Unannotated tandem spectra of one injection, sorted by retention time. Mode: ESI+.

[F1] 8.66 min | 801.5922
102.065:120;114.090:341;117.089:98;124.080:279;
129.090:220;131.088:251;133.084:563;140.105:134;
142.085:866;146.093:173;147.101:186;153.100:116;
168.104:352;177.111:290;190.119:112;191.130:160;
199.180:208;213.159:132;227.173:144;244.133:168;
281.186:999;282.191:153;295.202:279;326.245:348;
327.250:105;380.251:104;394.270:98;409.299:105;
439.329:782;440.331:315;493.339:655;494.338:248;
600.415:391;601.423:157;713.497:162;801.596:136

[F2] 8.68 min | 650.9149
101.057:156;102.066:257;103.073:188;109.074:158;
117.089:97;124.079:194;129.090:174;131.069:80;
131.088:169;131.104:59;133.085:999;134.089:75;
138.095:59;142.085:117;146.092:184;147.100:195;
151.085:435;153.101:153;160.109:58;168.106:98;
175.096:73;175.115:98;177.112:506;182.122:79;
190.119:100;191.128:130;197.128:125;204.135:64;
213.159:89;221.137:126;224.132:79;235.155:87;
293.196:55;326.245:346;327.249:66;439.325:86

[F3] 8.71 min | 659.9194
101.058:108;102.066:201;103.073:175;109.073:177;
116.082:98;124.079:185;129.090:146;131.069:92;
131.087:202;133.084:999;146.092:181;147.100:196;
153.101:148;160.109:110;168.102:256;173.115:91;
175.114:153;177.112:381;190.121:89;191.128:231;
215.139:211;221.139:109;235.154:133;239.139:482;
240.139:106;286.177:229;310.212:267;326.243:103;
338.207:782;339.213:119;357.214:142;451.293:348;
452.295:96;456.284:106;564.377:166;659.922:134

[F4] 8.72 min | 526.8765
102.066:293;103.073:78;109.073:217;114.090:396;
124.079:266;129.090:149;131.088:246;133.085:699;
134.094:352;138.094:94;142.085:436;146.093:119;
147.100:121;151.084:132;153.100:148;168.104:109;
175.115:85;177.112:274;180.104:77;185.166:190;
191.129:101;196.132:119;213.160:369;220.168:79;
227.175:80;244.132:87;255.168:74;274.190:100;
276.708:72;293.189:88;326.243:999;327.248:133;
333.247:74;340.260:149;382.787:334;439.328:306

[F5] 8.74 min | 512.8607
101.057:95;102.066:286;103.074:144;109.074:382;
114.090:540;124.080:403;129.089:154;131.088:179;
133.084:999;134.094:431;140.108:306;142.085:683;
146.094:168;147.102:133;148.110:210;168.102:488;
169.107:147;169.965:89;175.096:91;177.113:363;
190.086:159;190.121:143;191.130:125;196.134:186;
213.160:267;251.173:167;261.019:95;281.185:144;
307.719:363;312.231:148;326.243:166;340.258:101;
364.262:246;364.764:114;388.259:157;425.310:97

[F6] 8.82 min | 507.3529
102.065:42;114.090:153;124.080:39;133.085:60;
134.095:155;140.106:524;141.108:39;142.085:245;
168.102:763;169.105:100;196.133:466;197.135:66;
213.160:33;251.176:30;255.170:34;281.185:999;
282.188:196;307.718:73;340.260:31;364.258:57;
364.763:33;394.269:268;395.273:45;437.194:71;
507.355:220

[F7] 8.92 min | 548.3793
114.090:64;122.059:103;133.085:59;134.095:31;
142.085:225;154.085:999;155.089:85;162.091:91;
168.102:84;185.165:55;190.086:177;196.133:51;
213.159:142;227.175:32;269.186:391;270.189:75;
275.175:55;281.186:127;326.243:953;327.247:161;
340.259:43;357.252:45;388.259:73;439.328:422;
440.330:113;453.344:51;496.347:36;548.381:38

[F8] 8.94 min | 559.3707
101.058:94;102.066:334;103.073:145;109.073:180;
114.090:112;116.081:67;124.080:238;129.090:102;
131.087:229;133.085:750;134.089:79;138.094:73;
141.112:175;142.086:282;146.093:276;147.101:132;
153.101:127;160.108:87;168.105:142;173.117:81;
175.114:85;177.111:406;185.164:169;190.119:74;
191.128:142;197.128:78;213.160:259;221.139:90;
253.155:75;281.186:147;326.243:999;327.246:155;
413.793:67;439.326:168;524.322:79;559.373:319

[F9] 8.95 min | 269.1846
95.084:610;96.086:109;106.977:112;107.084:305;
110.975:305;114.090:112;121.103:122;122.058:270;
122.090:116;123.061:119;124.109:180;127.074:138;
128.125:112;133.098:173;135.079:533;136.110:122;
137.096:151;139.035:254;146.959:116;152.065:238;
154.042:148;157.134:238;158.136:196;162.993:109;
169.052:196;169.087:193;170.995:109;178.986:122;
188.083:116;200.881:122;211.132:148;230.187:260;
235.987:125;236.203:148;255.013:122;267.197:999

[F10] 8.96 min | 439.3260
114.090:40;122.059:42;142.084:30;154.085:161;
168.102:32;437.193:999;437.323:94

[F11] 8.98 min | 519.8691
102.066:225;103.074:200;109.073:266;114.089:243;
116.082:174;117.091:110;124.080:388;129.090:164;
131.087:474;133.084:999;134.091:102;138.095:106;
142.085:628;146.093:167;147.100:198;153.100:127;
168.106:190;177.111:568;185.164:181;191.128:241;
197.126:119;213.160:192;227.175:107;255.168:130;
266.129:125;281.188:107;293.186:258;326.244:927;
327.247:204;333.754:155;340.259:209;375.777:200;
437.194:245;439.330:337;456.319:113;519.872:405

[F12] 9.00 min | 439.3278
107.964:47;114.090:39;122.058:68;133.085:37;
140.106:50;142.084:35;154.085:791;155.088:100;
157.082:62;168.102:76;185.078:84;185.162:32;
213.160:37;261.159:31;265.189:66;279.139:39;
281.184:60;283.200:100;297.246:68;303.123:54;
326.244:139;437.192:999;437.245:32;437.327:109;
437.359:35;439.330:50

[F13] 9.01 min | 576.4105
101.058:117;102.066:271;103.074:158;109.073:308;
116.082:137;117.089:113;124.079:310;129.089:153;
131.068:72;131.087:269;133.084:999;134.091:88;
138.094:91;142.086:262;146.092:231;147.101:219;
151.083:132;153.100:252;160.109:90;168.107:153;
173.116:83;175.114:250;177.113:425;182.123:95;
191.128:276;197.127:137;204.135:78;205.143:70;
213.158:113;221.139:95;245.112:108;279.177:78;
323.205:76;326.243:312;327.247:112;439.328:69

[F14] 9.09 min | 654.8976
101.058:133;102.065:240;103.073:273;109.074:186;
124.078:216;129.090:173;131.088:193;133.085:999;
138.095:114;140.105:103;142.085:64;144.076:88;
146.094:94;147.100:163;151.086:92;153.100:244;
160.109:85;164.094:67;168.103:310;173.115:87;
175.115:159;177.112:303;182.124:86;191.128:92;
197.127:80;204.135:76;221.135:69;235.153:86;
239.139:445;240.142:66;265.165:61;310.211:64;
326.242:96;338.208:278;451.290:68;652.403:61

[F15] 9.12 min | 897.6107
168.102:248;196.133:121;239.176:47;267.170:120;
281.186:63;380.254:999;381.258:228;382.260:32;
394.269:37;493.338:463;494.341:125;606.422:272;
607.425:94

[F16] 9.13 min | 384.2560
95.084:52;109.097:53;111.080:49;114.090:76;
121.099:77;137.130:80;140.106:464;142.085:129;
143.087:71;151.085:431;168.103:261;169.105:51;
179.083:88;196.109:98;196.131:89;197.092:75;
208.108:53;239.176:42;244.129:54;250.153:44;
267.171:81;278.187:49;283.721:45;288.713:63;
290.184:62;292.726:119;297.717:96;311.734:42;
329.738:57;337.287:44;360.787:103;361.292:54;
378.306:999;378.806:448;379.309:107;380.256:71

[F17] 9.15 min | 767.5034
101.056:124;102.066:378;103.075:189;107.964:139;
109.074:181;124.080:204;129.089:207;131.069:215;
131.088:130;133.084:842;134.088:164;140.108:171;
142.085:364;147.099:267;154.088:125;161.117:125;
168.101:590;173.103:156;175.114:251;177.113:372;
191.127:161;196.133:263;204.135:158;221.139:177;
239.176:128;244.132:308;281.185:472;326.243:404;
380.255:999;381.255:363;382.257:122;394.272:153;
437.193:907;438.195:205;493.341:335;767.506:392

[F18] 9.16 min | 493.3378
95.085:147;97.099:182;101.059:118;109.073:135;
114.090:559;115.074:129;120.081:126;124.079:319;
131.048:120;131.086:185;133.085:535;134.095:402;
140.106:657;141.107:129;142.083:454;143.090:116;
147.096:147;151.085:228;154.085:126;168.101:999;
172.108:160;190.086:211;196.132:466;215.126:116;
222.143:126;227.128:120;227.177:114;244.176:149;
246.818:122;267.170:240;281.187:609;375.251:151;
380.255:180;381.254:182;437.192:191;493.342:145

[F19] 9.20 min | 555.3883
102.066:191;103.073:109;112.085:126;114.090:382;
122.058:136;124.079:144;131.088:75;133.084:308;
134.094:135;140.066:100;140.106:104;141.112:728;
142.085:572;142.116:60;143.106:71;146.093:122;
147.098:70;153.101:85;154.085:999;162.090:129;
168.103:141;177.112:155;185.165:91;190.088:163;
191.127:62;196.135:141;213.160:91;228.176:65;
255.170:126;281.186:113;283.199:94;326.243:306;
340.259:105;437.192:103;439.328:143;453.346:59

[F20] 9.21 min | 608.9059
99.079:60;101.058:112;102.066:309;103.074:215;
109.074:225;117.089:57;124.079:212;129.089:156;
131.088:317;133.085:999;134.091:80;138.095:147;
142.086:225;146.093:189;147.100:145;151.083:125;
153.100:133;158.093:93;160.109:116;168.103:110;
171.148:59;173.117:92;175.115:65;177.112:344;
180.106:60;190.122:62;191.128:135;205.144:64;
213.159:175;235.154:80;265.169:59;312.228:137;
313.682:84;326.244:268;426.764:64;437.194:69

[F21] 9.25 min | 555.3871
102.066:77;103.074:69;109.074:89;114.089:194;
122.058:178;124.080:66;129.090:62;131.086:116;
133.084:187;134.096:72;138.096:40;141.112:59;
142.086:323;146.093:40;147.100:81;153.101:78;
154.085:999;155.087:91;162.091:158;168.102:43;
177.112:104;185.165:135;190.086:90;196.132:122;
213.159:164;236.141:40;244.134:43;283.202:118;
300.708:43;303.168:46;326.243:630;327.248:88;
357.254:63;388.259:58;439.327:266;440.332:38

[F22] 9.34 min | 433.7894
107.084:243;109.101:41;114.091:94;119.084:859;
120.088:99;128.104:63;129.057:77;133.065:71;
134.094:78;135.079:439;136.083:103;139.086:44;
140.105:61;147.061:37;154.083:62;157.083:54;
160.046:46;167.118:45;197.092:37;229.116:999;
230.122:140;245.142:37;247.136:40;272.127:85;
281.185:57;297.105:43;303.119:269;303.170:37;
304.121:41;318.056:38;321.253:51;333.105:39;
368.285:37;369.703:41;411.271:48;429.281:36

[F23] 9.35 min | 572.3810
101.057:152;104.051:188;109.073:219;116.082:114;
124.079:260;129.090:138;131.086:187;133.085:487;
142.084:224;146.093:115;147.100:152;151.086:110;
153.099:121;154.086:184;168.106:136;169.133:172;
177.111:147;185.165:543;199.180:317;213.159:901;
217.137:539;227.175:564;229.115:113;237.196:118;
245.132:999;253.226:181;281.224:162;326.243:482;
327.245:176;344.196:162;358.214:535;359.218:202;
437.194:140;457.282:219;542.371:147;570.368:186

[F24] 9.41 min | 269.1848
95.083:203;97.098:98;105.026:117;105.068:141;
107.084:120;107.974:101;109.099:323;111.042:98;
116.032:114;116.110:175;120.078:135;122.059:999;
122.947:141;123.045:145;123.063:166;131.112:123;
139.089:105;144.079:132;144.990:108;148.975:129;
149.936:101;152.069:544;152.992:108;154.085:492;
155.092:298;165.977:101;169.087:141;197.123:105;
204.946:101;210.220:191;212.130:126;215.080:181;
224.134:135;234.195:114;267.194:741;267.230:108

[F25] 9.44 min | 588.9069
103.075:146;109.073:220;114.089:460;116.081:160;
117.088:118;124.078:114;131.088:202;133.085:798;
134.094:161;140.107:143;142.085:999;147.101:124;
153.101:175;168.100:109;177.110:208;185.164:155;
191.127:128;196.133:114;213.160:192;220.167:238;
236.138:293;244.135:110;276.708:169;281.187:117;
326.243:934;327.247:213;340.258:119;349.224:139;
351.238:116;357.254:222;388.256:142;413.795:175;
414.295:149;439.329:195;464.323:145;501.343:115

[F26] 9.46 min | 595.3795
101.058:130;103.073:143;109.073:206;114.090:440;
116.081:220;117.089:128;124.079:304;129.090:219;
131.088:323;133.084:617;134.095:372;138.096:161;
142.085:594;143.081:179;147.100:273;153.099:191;
168.104:137;171.149:118;175.114:163;177.112:420;
191.127:142;197.130:148;213.162:117;221.138:120;
241.154:999;242.157:168;286.175:334;311.207:115;
326.244:223;340.223:319;354.237:225;357.213:160;
362.225:154;437.195:147;456.285:175;475.309:113

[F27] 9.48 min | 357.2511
98.064:248;114.087:248;116.067:238;119.070:167;
119.084:302;121.099:205;123.114:157;125.069:837;
126.073:167;126.090:200;129.103:292;129.139:248;
129.981:324;134.098:216;137.069:286;139.086:211;
141.065:999;150.129:221;159.091:173;186.152:200;
196.005:167;224.237:227;259.880:205;261.878:194;
263.242:254;283.960:216;295.098:211;300.266:216;
300.794:167;308.195:189;311.102:205;319.273:205;
321.048:162;326.242:259;340.258:184;341.217:221

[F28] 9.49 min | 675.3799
102.065:114;103.073:136;109.074:133;114.090:447;
115.092:67;124.080:100;129.090:93;131.087:105;
133.084:357;134.095:67;140.106:178;142.085:999;
143.089:89;146.093:106;147.100:145;162.091:194;
168.102:449;175.114:80;177.112:200;184.097:238;
185.165:135;190.087:141;196.131:63;213.159:296;
227.175:152;239.139:236;240.140:104;255.138:116;
303.170:106;310.212:156;326.243:906;327.248:139;
338.208:362;388.260:192;439.327:181;451.289:116

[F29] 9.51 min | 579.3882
101.057:77;102.067:162;103.075:74;109.073:129;
114.090:747;115.092:93;122.058:223;124.079:83;
129.089:80;131.087:213;133.085:389;134.094:127;
138.095:45;142.085:874;143.087:82;146.094:52;
147.102:53;153.102:55;154.085:999;155.087:81;
177.112:143;182.121:70;189.129:50;190.087:56;
191.128:59;196.133:71;213.160:60;227.175:45;
228.170:52;255.172:105;269.187:114;275.174:69;
303.172:50;326.242:50;388.260:241;501.343:187

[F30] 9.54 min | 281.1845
95.082:111;105.066:104;107.084:99;110.095:97;
115.057:97;121.099:137;126.091:78;129.061:89;
130.119:75;130.947:76;134.934:75;135.114:120;
138.074:106;140.105:999;143.048:115;147.112:76;
153.100:170;168.101:455;181.095:111;189.071:71;
191.083:106;192.092:172;193.099:167;199.025:82;
200.868:71;201.045:351;203.086:130;203.122:73;
204.087:137;215.887:80;219.057:94;220.088:254;
221.998:75;240.870:80;261.129:78;279.095:276

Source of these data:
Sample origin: Xenorhabdus
MS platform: impact
Preparation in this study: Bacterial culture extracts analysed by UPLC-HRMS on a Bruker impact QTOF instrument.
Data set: Xenorhabdus Photorhabdus GoetheUni
